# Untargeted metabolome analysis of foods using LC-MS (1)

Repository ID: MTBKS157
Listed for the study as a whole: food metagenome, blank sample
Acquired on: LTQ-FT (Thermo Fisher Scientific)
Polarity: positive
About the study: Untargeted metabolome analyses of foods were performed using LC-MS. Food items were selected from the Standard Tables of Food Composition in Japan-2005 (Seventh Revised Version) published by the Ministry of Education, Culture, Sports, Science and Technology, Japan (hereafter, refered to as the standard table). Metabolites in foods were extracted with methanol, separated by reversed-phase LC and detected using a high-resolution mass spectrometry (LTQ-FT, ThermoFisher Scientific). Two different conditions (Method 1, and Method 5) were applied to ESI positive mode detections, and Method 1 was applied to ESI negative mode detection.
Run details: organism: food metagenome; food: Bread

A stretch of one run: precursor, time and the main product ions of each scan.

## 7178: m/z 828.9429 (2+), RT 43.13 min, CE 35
[1366.7660, 450]
[1365.6818, 725]
[1308.7382, 155]
[1283.6022, 185]
[1099.5994, 205]
[1098.5264, 342]
[1000.5550, 575]
[999.5875, 989]
[887.5134, 424]
[886.4780, 998]
[885.5109, 293]
[869.4511, 163]
[868.4807, 194]
[812.6606, 166]
[811.6912, 503]
[773.5374, 360]
[772.4592, 1000]
[771.4514, 270]
[684.4648, 158]
[683.6287, 509]
[658.3620, 309]
[478.2374, 212]

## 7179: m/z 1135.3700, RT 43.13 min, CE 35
[1120.7645, 941]
[1117.6603, 428]
[1113.1023, 939]
[1100.3911, 595]
[1080.8894, 427]
[1070.1433, 353]
[1061.3439, 367]
[1045.5156, 730]
[1022.3406, 515]
[973.4862, 744]
[960.5010, 373]
[931.3840, 635]
[916.6489, 406]
[910.9047, 426]
[896.5287, 376]
[852.6737, 275]
[711.9377, 327]
[685.2267, 845]
[650.3947, 1000]
[578.9105, 465]
[529.1281, 635]
[441.7229, 548]

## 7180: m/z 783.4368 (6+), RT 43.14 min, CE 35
[1999.3870, 356]
[1988.7001, 149]
[1987.2576, 40]
[1986.1908, 66]
[1969.0240, 375]
[1950.1757, 111]
[1941.7776, 1000]
[1939.5950, 559]
[1938.4481, 40]
[1932.7372, 100]
[1928.0282, 70]
[1904.2966, 46]
[1873.4420, 207]
[1835.4384, 60]
[1022.1594, 74]
[965.7377, 83]
[901.7002, 81]
[766.4874, 83]
[694.8194, 144]
[650.6969, 40]
[647.1246, 44]
[582.8021, 38]

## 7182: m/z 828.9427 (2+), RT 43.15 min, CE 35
[1367.6974, 170]
[1366.6740, 511]
[1365.7098, 648]
[1308.7275, 175]
[1283.7206, 162]
[1099.6279, 226]
[1098.6135, 364]
[1000.5511, 508]
[999.5667, 905]
[887.5745, 388]
[886.5300, 1000]
[885.4323, 234]
[868.5249, 148]
[811.7741, 548]
[773.5117, 313]
[772.4803, 985]
[771.4318, 327]
[754.4626, 146]
[684.0513, 217]
[683.4186, 310]
[658.3096, 305]
[655.1735, 154]

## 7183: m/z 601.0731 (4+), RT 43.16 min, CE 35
[1877.8397, 78]
[965.2832, 135]
[964.5499, 206]
[955.7124, 97]
[793.4741, 117]
[743.7142, 118]
[742.9412, 151]
[719.2557, 245]
[713.5477, 610]
[707.6729, 182]
[694.6349, 110]
[693.7037, 419]
[676.7427, 444]
[670.6910, 79]
[658.0070, 157]
[643.6629, 1000]
[637.7504, 314]
[558.4424, 76]
[535.1332, 75]
[529.5394, 99]
[499.9609, 100]
[474.1525, 158]

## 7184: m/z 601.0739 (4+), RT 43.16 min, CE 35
[1968.9921, 97]
[964.7781, 302]
[955.8589, 124]
[899.4338, 62]
[793.7945, 278]
[743.1561, 258]
[719.2728, 397]
[713.3638, 590]
[707.4915, 192]
[693.7678, 557]
[676.5765, 319]
[670.6083, 183]
[658.1207, 152]
[643.6271, 1000]
[637.5866, 213]
[558.5778, 76]
[529.7618, 72]
[499.8564, 102]
[495.8800, 82]
[474.1592, 109]
[375.1919, 84]
[246.9664, 76]

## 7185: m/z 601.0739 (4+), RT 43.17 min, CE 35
[1935.8367, 134]
[965.8112, 148]
[964.8864, 297]
[956.0344, 128]
[793.7744, 266]
[743.7773, 89]
[742.9726, 126]
[719.4221, 392]
[713.7725, 406]
[713.1385, 216]
[707.3661, 64]
[694.5390, 83]
[693.6792, 393]
[676.7286, 357]
[670.4243, 88]
[658.0948, 155]
[643.7409, 1000]
[638.3013, 73]
[637.6104, 231]
[592.2462, 65]
[529.6628, 65]
[474.1906, 126]

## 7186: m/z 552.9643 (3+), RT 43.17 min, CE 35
[886.5162, 475]
[885.4833, 205]
[841.3071, 199]
[773.6060, 205]
[772.4565, 969]
[771.3693, 326]
[756.4944, 113]
[755.8635, 183]
[754.4443, 112]
[675.1450, 213]
[659.4721, 167]
[658.3061, 1000]
[640.5585, 123]
[559.3809, 153]
[541.2845, 133]
[538.1273, 119]
[500.4066, 284]
[491.8384, 139]
[443.6263, 578]
[421.0144, 113]
[386.8066, 628]
[386.1779, 291]

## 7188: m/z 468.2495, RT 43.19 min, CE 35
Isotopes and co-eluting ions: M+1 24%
[451.3416, 488]
[450.4306, 313]
[322.3221, 480]
[318.1843, 102]
[305.2869, 37]
[304.2333, 94]
[292.2772, 379]
[275.2593, 118]
[274.2555, 50]
[248.1631, 108]
[234.0529, 94]
[221.0967, 54]
[204.0685, 1000]
[177.0479, 40]
[146.9375, 114]

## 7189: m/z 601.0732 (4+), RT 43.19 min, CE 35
[1974.6644, 89]
[1973.6735, 67]
[1963.3899, 217]
[964.8354, 308]
[955.7269, 114]
[816.4474, 63]
[793.7468, 218]
[743.1376, 235]
[719.3826, 322]
[713.4853, 537]
[707.4973, 173]
[693.7054, 466]
[677.1111, 170]
[676.4360, 206]
[670.4966, 128]
[658.1266, 145]
[643.7382, 1000]
[637.8067, 231]
[529.6675, 104]
[499.9952, 92]
[474.2863, 142]
[246.9164, 63]

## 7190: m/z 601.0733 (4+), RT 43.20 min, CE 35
[1991.5231, 61]
[1949.2245, 149]
[964.8391, 306]
[956.2098, 77]
[793.7429, 172]
[743.4957, 113]
[742.8881, 104]
[719.8490, 130]
[719.2184, 168]
[713.5574, 519]
[707.6592, 123]
[693.6898, 438]
[676.7958, 378]
[670.8918, 118]
[658.1671, 98]
[643.7861, 1000]
[637.5897, 120]
[592.4238, 62]
[499.9817, 100]
[474.2462, 113]
[375.1589, 76]
[247.0307, 74]

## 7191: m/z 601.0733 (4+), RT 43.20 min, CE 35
[1999.9027, 182]
[1996.5315, 150]
[1987.8119, 82]
[964.7995, 388]
[955.7673, 163]
[793.6815, 271]
[743.1575, 217]
[719.1864, 275]
[713.3228, 493]
[707.5043, 181]
[693.5718, 481]
[685.2382, 88]
[676.6093, 313]
[670.6264, 103]
[658.0726, 132]
[643.6230, 1000]
[637.5529, 225]
[558.4266, 79]
[529.4870, 95]
[499.8154, 91]
[474.2411, 127]
[247.0606, 67]

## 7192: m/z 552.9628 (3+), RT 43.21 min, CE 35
[886.6088, 357]
[885.3205, 276]
[868.4871, 79]
[841.5234, 172]
[773.4380, 97]
[772.4706, 989]
[771.3650, 273]
[756.1074, 185]
[754.5581, 74]
[753.8767, 78]
[683.4634, 82]
[675.5412, 79]
[674.9095, 89]
[658.3630, 1000]
[559.2991, 186]
[541.6243, 172]
[537.8633, 127]
[500.2745, 198]
[477.8567, 69]
[443.6857, 249]
[386.8668, 537]
[386.1005, 267]

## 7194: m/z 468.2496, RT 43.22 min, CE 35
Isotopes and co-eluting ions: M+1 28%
[451.3190, 521]
[450.3230, 227]
[322.2270, 500]
[318.3086, 128]
[305.3115, 36]
[304.2499, 107]
[292.3017, 426]
[275.1336, 124]
[274.2186, 36]
[248.1874, 135]
[234.0959, 89]
[204.1518, 1000]
[177.0575, 40]
[147.0273, 119]

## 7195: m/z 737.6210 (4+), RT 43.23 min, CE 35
[1998.7135, 66]
[1995.5686, 62]
[1991.8588, 733]
[1977.5653, 52]
[1975.4104, 260]
[1971.6649, 165]
[1958.6863, 337]
[1289.8353, 76]
[922.1235, 1000]
[921.4603, 487]
[916.1601, 215]
[915.4213, 122]
[889.7148, 59]
[877.3651, 70]
[867.1009, 54]
[859.9503, 114]
[850.6723, 67]
[728.6375, 53]
[716.1841, 110]
[692.0870, 248]
[691.4153, 67]
[687.7560, 79]

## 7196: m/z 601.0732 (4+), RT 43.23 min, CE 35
[965.7188, 67]
[964.8460, 322]
[955.9149, 126]
[793.7698, 204]
[743.2223, 211]
[719.3348, 301]
[713.4793, 527]
[707.7823, 107]
[707.1340, 63]
[693.7101, 468]
[676.7167, 346]
[670.5600, 102]
[658.2003, 126]
[643.6876, 1000]
[637.8111, 202]
[535.3571, 56]
[529.6309, 71]
[499.9006, 132]
[495.7661, 53]
[474.1885, 127]
[375.3032, 72]
[247.0415, 94]

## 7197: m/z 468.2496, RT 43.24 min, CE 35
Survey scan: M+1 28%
[452.3571, 611]
[451.3753, 492]
[450.3843, 104]
[323.3843, 334]
[322.2835, 531]
[319.3072, 88]
[318.2221, 87]
[305.2691, 66]
[304.2256, 99]
[293.3371, 295]
[292.2390, 412]
[276.2350, 72]
[275.2990, 111]
[274.3356, 59]
[249.1626, 65]
[248.2873, 104]
[234.1841, 108]
[221.0430, 45]
[205.0957, 424]
[204.0465, 1000]
[177.0249, 53]
[147.0157, 98]

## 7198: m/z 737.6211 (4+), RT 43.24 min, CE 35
[1998.5868, 63]
[1997.2078, 39]
[1995.8693, 32]
[1993.5748, 191]
[1975.8395, 34]
[1955.7203, 37]
[1939.5338, 55]
[1938.1023, 58]
[1933.8649, 174]
[1932.6923, 1000]
[1924.7864, 69]
[1882.7590, 44]
[1854.6365, 99]
[1822.0441, 171]
[1791.1487, 32]
[1290.6672, 38]
[958.3738, 32]
[922.9961, 110]
[921.7628, 84]
[727.2502, 70]
[723.6464, 50]
[585.9686, 44]

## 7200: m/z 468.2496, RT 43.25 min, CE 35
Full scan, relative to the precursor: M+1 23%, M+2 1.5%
[451.3176, 473]
[450.3712, 208]
[322.2419, 511]
[318.2736, 113]
[305.3516, 33]
[304.2625, 117]
[292.3169, 429]
[275.2985, 126]
[248.2264, 107]
[234.1641, 67]
[221.1766, 34]
[204.0137, 1000]
[176.9959, 47]
[146.9894, 125]

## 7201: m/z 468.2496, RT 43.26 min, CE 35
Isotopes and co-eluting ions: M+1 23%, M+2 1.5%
[452.3083, 354]
[451.3601, 427]
[450.4908, 164]
[323.3195, 225]
[322.2692, 366]
[318.2770, 86]
[305.3433, 58]
[304.2400, 62]
[293.3235, 198]
[292.2141, 364]
[276.2044, 49]
[275.2753, 116]
[274.1691, 45]
[249.2241, 54]
[248.1084, 123]
[235.1484, 47]
[234.1855, 71]
[221.0718, 48]
[205.0857, 324]
[204.0952, 1000]
[177.0997, 49]
[146.9933, 102]

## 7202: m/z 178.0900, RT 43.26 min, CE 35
[159.9983, 1000]

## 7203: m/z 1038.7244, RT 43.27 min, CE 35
[1022.5386, 512]
[1021.2971, 1000]
[995.5856, 230]
[923.3198, 213]
[898.1090, 665]
[871.5585, 288]
[813.4862, 196]
[801.9075, 260]
[736.5803, 247]
[557.3892, 359]
[441.3649, 205]
[410.9446, 239]

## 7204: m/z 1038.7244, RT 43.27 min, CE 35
[1026.8469, 510]
[1022.7281, 603]
[1004.6349, 1000]
[942.4568, 624]
[928.5526, 542]
[876.5602, 428]
[841.8942, 706]
[472.6229, 712]

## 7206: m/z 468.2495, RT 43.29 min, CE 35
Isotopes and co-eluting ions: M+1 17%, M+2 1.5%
[452.3875, 453]
[451.3600, 478]
[450.3860, 119]
[323.2706, 293]
[322.2199, 407]
[319.2336, 81]
[318.2422, 80]
[305.3237, 48]
[304.2879, 76]
[293.3142, 213]
[292.2354, 404]
[276.2683, 82]
[275.2148, 162]
[249.1235, 51]
[248.1681, 123]
[235.1930, 36]
[234.1570, 105]
[205.1318, 386]
[204.0703, 1000]
[177.1128, 35]
[148.0398, 42]
[146.9150, 100]

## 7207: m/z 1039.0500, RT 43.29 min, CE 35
[1021.4196, 353]
[1020.5447, 410]
[1003.5800, 216]
[955.7007, 1000]
[931.1639, 139]
[924.5051, 310]
[923.6080, 110]
[883.9309, 168]
[863.4996, 258]
[814.6028, 254]
[813.5142, 462]
[798.3121, 235]
[796.7866, 138]
[650.5554, 132]
[523.7300, 332]

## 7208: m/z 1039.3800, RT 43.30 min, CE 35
[1029.8866, 85]
[1025.6412, 82]
[1021.0073, 1000]
[1003.7520, 102]
[1002.6282, 494]
[992.0648, 180]
[961.0103, 172]
[956.3876, 86]
[873.6163, 97]
[817.1433, 483]
[578.9010, 177]
[572.2632, 119]
[497.0291, 109]
[471.4395, 94]

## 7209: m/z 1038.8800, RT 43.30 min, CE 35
[1022.7742, 787]
[1022.1550, 1000]
[1020.4481, 252]
[1004.8444, 370]
[923.4163, 375]
[922.5884, 439]
[811.3148, 627]
[800.1167, 260]
[588.4435, 349]

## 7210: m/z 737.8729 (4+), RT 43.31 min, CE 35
[1989.0123, 46]
[1984.1936, 645]
[1977.8517, 73]
[1973.3495, 186]
[1965.6101, 77]
[1960.6747, 131]
[1875.6398, 41]
[925.8267, 44]
[922.4292, 1000]
[921.7805, 319]
[915.8369, 149]
[906.8726, 46]
[888.3523, 68]
[859.7944, 52]
[859.0681, 37]
[857.4687, 52]
[856.4998, 36]
[827.7917, 40]
[795.9728, 65]
[697.5268, 36]
[692.5315, 113]
[691.9108, 66]

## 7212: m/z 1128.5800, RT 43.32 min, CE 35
[1111.2917, 1000]
[1110.3794, 923]
[1098.6079, 118]
[1055.0803, 245]
[1053.9888, 366]
[1028.0361, 145]
[1021.2209, 483]
[1014.5376, 814]
[972.9607, 420]
[926.9640, 75]
[910.5817, 170]
[840.7271, 136]
[826.8906, 492]
[823.5234, 163]
[811.4891, 226]
[626.4125, 63]
[592.6174, 199]
[479.9447, 136]
[379.9456, 221]
[346.3513, 118]

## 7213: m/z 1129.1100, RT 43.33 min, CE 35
[1118.4414, 428]
[1117.5452, 846]
[1114.0732, 1000]
[1111.5662, 359]
[1110.3575, 759]
[1108.6388, 401]
[1107.1493, 922]
[1102.2146, 533]
[1100.3909, 701]
[1098.7261, 536]
[1057.8130, 530]
[1041.8179, 458]
[994.2725, 368]
[960.0066, 200]
[953.7747, 265]
[903.8119, 289]
[898.1790, 380]
[797.4492, 474]
[730.2701, 342]
[569.3191, 716]
[516.0222, 253]
[402.4479, 205]

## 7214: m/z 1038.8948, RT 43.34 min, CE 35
[1020.6686, 382]
[1015.6753, 635]
[1009.3374, 994]
[1006.7871, 1000]
[996.1685, 322]
[944.7731, 339]
[893.7377, 783]
[890.7990, 522]
[752.9246, 431]

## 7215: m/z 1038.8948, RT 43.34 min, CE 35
[1004.7651, 1000]
[995.1252, 285]
[984.9893, 359]
[982.0046, 156]
[942.8223, 543]
[938.2761, 163]
[926.7622, 226]
[762.6434, 185]
[686.5327, 280]

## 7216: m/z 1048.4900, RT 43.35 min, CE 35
[1035.5256, 268]
[1033.6591, 618]
[1031.4691, 229]
[1030.5798, 246]
[1028.7360, 464]
[1021.5930, 1000]
[1014.6407, 109]
[1002.4191, 267]
[935.8789, 56]
[931.0552, 205]
[846.7894, 154]
[829.2166, 165]
[823.6270, 56]
[761.1282, 109]
[759.7526, 116]
[756.7090, 92]
[704.9183, 106]
[572.4115, 62]
[433.6721, 172]
[355.6625, 40]
[354.2828, 146]

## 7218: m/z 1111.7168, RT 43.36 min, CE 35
[1093.5734, 1000]
[1092.9209, 849]
[1085.5062, 555]
[1073.8818, 779]
[1069.9106, 327]
[1066.7927, 383]
[1062.6309, 675]
[1059.3438, 287]
[976.4106, 260]
[972.5833, 290]
[944.0753, 283]
[906.3635, 319]
[896.1245, 319]
[873.5742, 299]
[798.6155, 355]
[781.5027, 319]
[699.4679, 298]
[659.2317, 336]
[553.3402, 337]

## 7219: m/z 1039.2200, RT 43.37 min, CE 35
[1020.9379, 231]
[1003.6390, 79]
[1002.5190, 263]
[999.4595, 1000]
[976.9633, 479]
[971.8710, 167]
[961.0824, 578]
[934.2357, 544]
[923.3251, 141]
[864.2963, 175]
[848.6786, 240]
[826.4760, 600]
[779.4197, 133]
[777.4276, 517]
[751.2461, 110]
[741.6387, 763]
[686.3814, 297]
[649.4008, 77]
[642.5687, 237]
[586.2936, 268]
[368.0831, 86]

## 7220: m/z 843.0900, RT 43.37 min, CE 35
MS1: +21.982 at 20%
[831.0002, 454]
[829.6812, 208]
[826.1555, 145]
[825.0043, 1000]
[824.3347, 340]
[816.1004, 164]
[812.7831, 288]
[809.9517, 593]
[807.7424, 587]
[790.3079, 203]
[782.7303, 361]
[776.8394, 249]
[769.4446, 81]
[758.8818, 143]
[730.1836, 241]
[695.0910, 143]
[598.0740, 381]
[573.3699, 113]
[483.4683, 231]
[460.3648, 91]
[450.2698, 156]
[429.1768, 255]

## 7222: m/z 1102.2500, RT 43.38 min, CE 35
[1083.7283, 561]
[1081.4736, 453]
[1077.7522, 185]
[1065.4663, 1000]
[1045.7031, 336]
[1041.5863, 229]
[1031.2424, 251]
[1021.6970, 199]
[995.6155, 184]
[946.3656, 141]
[945.0955, 242]
[895.2429, 143]
[891.6912, 154]
[869.3551, 274]
[868.5090, 169]
[866.9823, 141]
[863.4092, 162]
[854.7290, 158]
[748.7030, 224]
[743.3536, 157]
[690.2281, 267]
[554.0581, 200]

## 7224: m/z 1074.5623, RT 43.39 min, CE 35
[1021.4199, 347]
[1020.7808, 365]
[1008.1332, 524]
[1002.6324, 211]
[959.9115, 435]
[956.0067, 375]
[910.6498, 622]
[907.3331, 246]
[904.4105, 262]
[892.2981, 268]
[845.2516, 1000]
[730.0252, 278]
[598.4631, 216]

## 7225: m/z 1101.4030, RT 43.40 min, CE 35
[1089.5781, 1000]
[1083.4889, 251]
[1063.2561, 896]
[1046.1113, 342]
[1019.0011, 272]
[1018.0162, 304]
[1016.4375, 497]
[980.1417, 430]
[961.1333, 347]
[951.7369, 602]
[935.6665, 388]
[872.1958, 511]
[847.6404, 297]
[535.5200, 351]

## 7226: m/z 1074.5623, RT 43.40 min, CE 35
[1033.6522, 839]
[1030.7288, 448]
[1003.6545, 1000]
[977.5199, 475]
[959.8759, 277]
[934.8495, 740]
[853.4895, 370]
[674.6207, 402]
[621.3445, 434]

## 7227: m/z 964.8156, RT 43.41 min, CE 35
[952.6838, 150]
[946.8926, 846]
[942.3315, 246]
[938.3601, 630]
[915.2327, 178]
[903.2233, 300]
[896.8481, 349]
[894.1329, 221]
[888.7812, 253]
[879.1510, 464]
[861.2665, 688]
[836.3923, 289]
[830.6904, 590]
[818.5469, 1000]
[812.7770, 163]
[782.3062, 334]
[739.9894, 342]
[697.4550, 199]
[625.3870, 250]
[583.5534, 150]
[561.4532, 148]
[490.7869, 201]

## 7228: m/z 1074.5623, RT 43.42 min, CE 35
[1053.6794, 815]
[1048.6072, 332]
[1046.5477, 465]
[1043.5095, 851]
[1041.0359, 1000]
[983.1450, 392]
[944.4733, 570]
[855.4316, 480]
[783.6758, 448]
[706.9542, 319]
[705.2542, 771]
[596.7015, 521]

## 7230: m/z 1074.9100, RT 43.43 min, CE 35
[1066.9493, 235]
[1037.4800, 322]
[1005.3239, 656]
[980.1570, 661]
[961.8723, 318]
[877.6229, 215]
[766.3044, 198]
[747.4868, 202]
[746.2130, 1000]
[729.9586, 553]
[672.5601, 160]
[451.6342, 179]
[384.3811, 208]

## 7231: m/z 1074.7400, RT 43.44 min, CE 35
[1060.6659, 230]
[1056.6646, 370]
[1034.7007, 447]
[1019.1945, 251]
[835.9818, 1000]
[566.5319, 361]
[457.0281, 186]
[441.4001, 203]

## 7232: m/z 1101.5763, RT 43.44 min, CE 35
[1092.6749, 838]
[1084.4797, 299]
[1080.4435, 448]
[1044.3904, 646]
[1035.7064, 1000]
[938.6276, 438]
[809.4524, 324]
[658.4590, 576]
[618.7796, 308]
[424.3327, 284]
[354.3870, 307]

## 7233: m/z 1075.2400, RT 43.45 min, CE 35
[1041.2512, 765]
[1023.2976, 608]
[1011.7064, 1000]
[936.6521, 621]
[931.8669, 289]
[899.7853, 455]
[898.6274, 549]
[855.2156, 454]
[836.3926, 757]
[707.6210, 503]
[483.9946, 385]

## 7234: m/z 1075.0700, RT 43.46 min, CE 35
[1056.2605, 498]
[1008.0740, 722]
[988.3096, 523]
[985.3522, 1000]
[957.7766, 458]
[946.3370, 263]
[891.3835, 253]
[890.1053, 330]
[847.1829, 753]
[791.1707, 322]
[758.9819, 430]
[659.4213, 513]
[588.1202, 344]
[576.5282, 298]
[357.1752, 335]

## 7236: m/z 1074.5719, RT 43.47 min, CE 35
[1062.5586, 1000]
[1056.5762, 214]
[1050.5393, 298]
[1047.3657, 156]
[1034.4581, 362]
[1033.8147, 226]
[1013.6083, 432]
[993.7476, 471]
[962.0277, 175]
[939.4775, 152]
[927.6012, 147]
[845.1525, 253]
[836.8638, 406]
[695.8933, 303]

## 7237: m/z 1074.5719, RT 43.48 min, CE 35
[1060.6809, 882]
[1057.3903, 762]
[1056.7736, 1000]
[985.2015, 667]
[974.5127, 335]
[952.0389, 327]
[911.3138, 479]
[578.2822, 463]

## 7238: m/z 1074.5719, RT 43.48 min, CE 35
[1060.0784, 318]
[1057.5957, 1000]
[1014.5457, 245]
[1000.4314, 305]
[958.3169, 328]
[942.6077, 161]
[933.4600, 112]
[881.7598, 107]
[798.7158, 123]
[759.5038, 176]
[626.7310, 199]
[452.1926, 238]

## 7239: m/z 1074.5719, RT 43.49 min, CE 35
[1057.4384, 149]
[1056.2854, 1000]
[1040.5312, 140]
[1013.5359, 124]
[1002.5278, 150]
[972.8813, 161]
[963.2335, 147]
[961.1072, 212]
[806.3124, 156]
[705.6945, 112]

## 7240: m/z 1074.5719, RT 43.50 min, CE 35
[1060.5823, 361]
[1053.7759, 596]
[1043.5530, 251]
[1038.4248, 863]
[1009.7520, 1000]
[963.0350, 283]
[962.2386, 281]
[912.3632, 293]
[896.7729, 224]
[803.5748, 218]
[760.1476, 332]
[447.3854, 178]

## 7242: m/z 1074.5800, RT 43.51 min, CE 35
[1055.7573, 479]
[1038.2456, 576]
[1034.0974, 1000]
[1015.1306, 357]
[1001.3479, 688]
[991.9275, 439]

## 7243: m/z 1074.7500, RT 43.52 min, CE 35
[1057.9429, 396]
[1046.6704, 461]
[1044.3885, 193]
[1031.6506, 286]
[991.8655, 266]
[981.2495, 1000]
[942.3162, 592]
[652.3718, 189]
[369.6009, 354]

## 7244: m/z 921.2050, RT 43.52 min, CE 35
[868.9071, 288]
[857.8721, 1000]
[850.8504, 697]
[837.1346, 611]
[806.5460, 878]
[792.9681, 295]
[786.3226, 366]
[718.5131, 430]
[688.4335, 338]
[565.6718, 323]
[466.1000, 412]
[451.5492, 482]
[403.4360, 458]
[244.2248, 421]

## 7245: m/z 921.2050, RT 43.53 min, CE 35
[912.7737, 154]
[903.2368, 185]
[899.9087, 1000]
[899.2200, 450]
[893.7769, 243]
[876.8723, 196]
[866.3602, 441]
[848.5082, 121]
[831.2742, 248]
[823.4266, 195]
[792.1740, 144]
[775.4566, 225]
[761.1255, 196]
[759.5359, 489]
[696.8482, 145]
[695.6254, 134]
[644.9428, 197]
[628.0549, 150]
[549.3270, 122]
[426.3195, 198]

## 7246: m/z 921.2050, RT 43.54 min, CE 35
[909.8210, 455]
[894.0424, 775]
[890.0294, 694]
[875.8979, 1000]
[870.7711, 491]
[815.5612, 481]
[626.5251, 383]

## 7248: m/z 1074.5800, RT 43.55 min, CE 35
[1036.6901, 298]
[1010.1049, 403]
[999.7180, 413]
[991.4442, 749]
[928.5100, 413]
[888.7235, 1000]
[762.8770, 383]
[536.8531, 602]

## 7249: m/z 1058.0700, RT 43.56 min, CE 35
[1046.7100, 153]
[1045.5061, 167]
[1036.6396, 162]
[1021.3827, 1000]
[1017.5291, 334]
[880.8855, 171]
[839.5896, 209]
[713.8977, 138]
[710.2118, 286]
[635.3558, 143]

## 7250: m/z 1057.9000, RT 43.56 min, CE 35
[1040.4150, 624]
[1039.7428, 1000]
[1030.8285, 176]
[970.9015, 164]
[954.4741, 133]
[941.6429, 668]
[705.4731, 288]
[598.1790, 161]
